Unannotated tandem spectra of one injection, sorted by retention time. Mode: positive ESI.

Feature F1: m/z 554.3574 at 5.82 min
117.092;100,
131.106;74,
147.105;23,
161.115;40,
175.132;29,
177.107;27,
193.126;21,
203.114;21,
245.148;20,
306.168;33,
321.872;24,
362.293;21,
383.765;21,
418.330;19,
475.282;20,
501.307;21,
511.357;22,
552.042;20

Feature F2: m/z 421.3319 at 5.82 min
167.034;10,
259.115;9,
264.894;12,
287.191;9,
296.294;13,
312.795;14,
323.179;13,
337.873;12,
343.053;11,
354.216;11,
363.329;12,
364.338;8,
377.354;8,
405.154;15,
405.456;8,
406.166;9,
419.054;9,
421.336;100

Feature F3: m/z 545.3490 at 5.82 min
104.081;33,
117.089;100,
131.106;63,
145.127;35,
191.143;32,
210.131;32,
245.148;37,
307.354;33,
414.192;40,
427.825;36,
429.832;35,
443.250;34,
457.864;32,
488.140;42,
506.853;41,
534.965;40,
542.323;40,
543.335;37

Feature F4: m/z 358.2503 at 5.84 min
84.041;8,
90.974;3,
99.081;3,
102.055;33,
104.057;3,
109.098;2,
109.110;2,
111.117;3,
124.115;3,
130.049;100,
148.059;100,
149.062;6,
171.076;2,
211.204;17,
261.042;3,
261.068;3,
321.255;3,
340.245;7

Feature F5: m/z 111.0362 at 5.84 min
87.462;6,
90.527;51,
91.026;39,
98.511;71,
99.515;34,
99.531;100

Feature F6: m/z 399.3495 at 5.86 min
143.013;1,
188.914;1,
253.106;2,
274.167;2,
296.192;1,
296.292;100,
297.295;18,
301.168;1,
321.880;2,
327.128;2,
336.679;2,
351.854;1,
364.210;1,
365.010;1,
371.230;2,
381.260;1,
383.291;1,
386.162;2

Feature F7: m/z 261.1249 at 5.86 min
120.085;72,
154.932;86,
173.912;97,
182.879;56,
183.032;100,
184.097;55,
193.914;61,
204.017;33,
205.082;56,
219.040;61,
219.868;23,
238.970;57,
243.176;60

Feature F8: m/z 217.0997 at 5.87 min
85.102;100,
122.883;16,
164.072;83,
175.964;55

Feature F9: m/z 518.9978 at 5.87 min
95.011;15,
117.089;9,
131.105;10,
211.167;11,
233.062;8,
254.970;9,
302.957;12,
321.028;10,
332.976;8,
401.265;10,
406.019;9,
438.691;10,
476.257;8,
478.514;10,
480.478;9,
498.493;11,
502.842;10,
517.334;100

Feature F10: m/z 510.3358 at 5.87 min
89.060;60,
103.080;81,
117.090;100,
133.084;83,
143.105;90,
150.096;55,
162.116;79,
165.100;54,
205.149;64,
239.109;55,
249.093;57,
347.198;79,
399.146;68,
451.491;58,
507.479;61,
507.997;62,
508.373;66,
508.620;58

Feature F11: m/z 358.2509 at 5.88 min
102.051;25,
130.050;100,
136.916;17,
148.063;72,
180.958;17,
209.153;13,
222.135;15,
225.043;17,
234.121;20,
245.068;20,
269.918;15,
275.855;14,
277.148;14,
289.240;23,
340.210;15,
340.253;13,
342.375;12,
349.238;19

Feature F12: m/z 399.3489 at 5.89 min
101.023;4,
104.068;3,
247.268;3,
270.162;5,
296.294;100,
297.299;28,
305.172;4,
321.944;6,
324.235;5,
328.880;4,
336.328;6,
339.183;7,
351.186;4,
353.897;5,
371.052;4,
371.203;4,
389.224;5,
399.354;30

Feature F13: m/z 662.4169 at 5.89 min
103.073;86,
117.086;61,
131.105;100,
133.085;32,
161.115;46,
175.135;32,
177.110;44,
205.141;31,
252.188;31,
322.726;28,
342.193;33,
382.292;34,
413.265;54,
429.850;28,
455.845;29,
622.474;32,
627.399;28,
645.755;41

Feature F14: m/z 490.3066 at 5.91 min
95.084;58,
110.100;62,
117.089;100,
165.095;54,
205.141;68,
259.093;62,
276.145;73,
303.698;59,
319.920;81,
401.889;53,
424.822;69,
425.276;58,
430.514;71,
432.420;73,
455.226;54,
478.802;60,
487.309;88,
488.304;51

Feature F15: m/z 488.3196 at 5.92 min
112.077;61,
117.075;65,
133.085;46,
175.130;100,
183.968;49,
245.153;62,
245.225;49,
253.157;56,
255.154;52,
310.365;50,
323.327;50,
323.842;52,
327.192;62,
329.895;49,
353.293;47,
391.387;57,
466.244;56,
486.309;58

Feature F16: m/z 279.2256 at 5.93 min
81.069;10,
95.085;17,
108.087;16,
115.074;11,
151.144;16,
179.102;9,
186.116;17,
190.976;13,
209.157;9,
217.889;11,
221.195;13,
225.066;9,
238.012;11,
238.961;9,
259.210;11,
261.202;7,
277.237;10,
279.229;100

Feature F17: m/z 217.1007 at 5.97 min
112.993;6,
159.113;5,
193.091;11,
194.045;9,
205.120;11,
212.235;7,
217.101;100

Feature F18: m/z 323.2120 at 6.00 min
133.061;62,
175.150;60,
179.104;40,
238.862;38,
243.123;60,
253.131;46,
266.059;40,
277.093;27,
281.164;33,
287.192;88,
288.204;36,
291.134;39,
321.229;100

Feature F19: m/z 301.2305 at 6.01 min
111.090;37,
111.118;22,
135.116;25,
191.176;57,
209.189;30,
210.189;32,
217.178;20,
227.207;19,
241.026;18,
241.109;19,
246.887;16,
255.164;32,
279.119;22,
283.184;48,
283.226;23,
284.182;23,
290.934;23,
301.234;100

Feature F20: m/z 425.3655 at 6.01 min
142.087;6,
153.145;7,
221.923;7,
260.916;10,
288.924;5,
299.906;6,
316.896;5,
322.307;100,
322.372;6,
323.322;12,
324.321;8,
375.876;8,
381.264;5,
398.753;9,
405.050;6,
416.023;9,
418.804;8,
425.367;30

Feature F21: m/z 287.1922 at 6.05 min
135.111;80,
164.123;52,
228.906;62,
264.957;100,
271.231;78,
282.110;74

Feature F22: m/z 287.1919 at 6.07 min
172.071;100,
173.133;69,
181.159;58,
212.914;49,
228.057;28,
230.929;49,
240.080;14,
247.902;72,
266.145;75,
285.189;42

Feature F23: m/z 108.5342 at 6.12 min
87.004;38,
88.508;46,
89.591;8,
94.645;30,
98.013;23,
98.509;15,
99.534;100,
101.173;17

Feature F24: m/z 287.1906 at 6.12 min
76.038;100,
109.100;52,
204.064;18,
207.205;23,
210.883;30,
211.206;11,
212.208;19,
222.910;33,
230.000;31,
266.908;34,
268.229;25,
270.915;29,
278.924;20

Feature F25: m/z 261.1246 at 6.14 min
176.988;53,
184.103;59,
211.022;80,
214.978;100,
224.927;61,
226.081;23,
244.151;21,
248.952;77

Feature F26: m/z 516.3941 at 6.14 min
123.078;60,
129.068;59,
161.116;72,
191.130;62,
249.244;62,
259.171;100,
261.198;68,
347.202;61,
366.818;75,
450.321;72,
456.386;78,
457.387;56,
480.509;68,
498.513;56,
506.290;75,
507.344;71,
508.302;79,
513.964;76

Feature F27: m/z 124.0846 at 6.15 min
97.992;8,
124.087;100

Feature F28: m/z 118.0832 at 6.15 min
118.087;100,
118.121;17,
118.540;18

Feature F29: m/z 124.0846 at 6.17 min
107.055;5,
124.085;100

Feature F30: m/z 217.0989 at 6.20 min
151.006;46,
174.967;67,
181.182;35,
201.196;92,
204.963;100,
215.120;54

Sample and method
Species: Homo sapiens
Acquired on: maXis
Preparation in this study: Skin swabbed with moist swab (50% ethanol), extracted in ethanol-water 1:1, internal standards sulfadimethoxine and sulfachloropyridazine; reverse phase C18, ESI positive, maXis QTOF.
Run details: clinical group: healthy; material: facial skin swab; extract: ethanol-water 1:1; method: C18 reverse phase, ESI positive, maXis
Dataset: Shiseido skin samples
Keywords: skin, beauty products
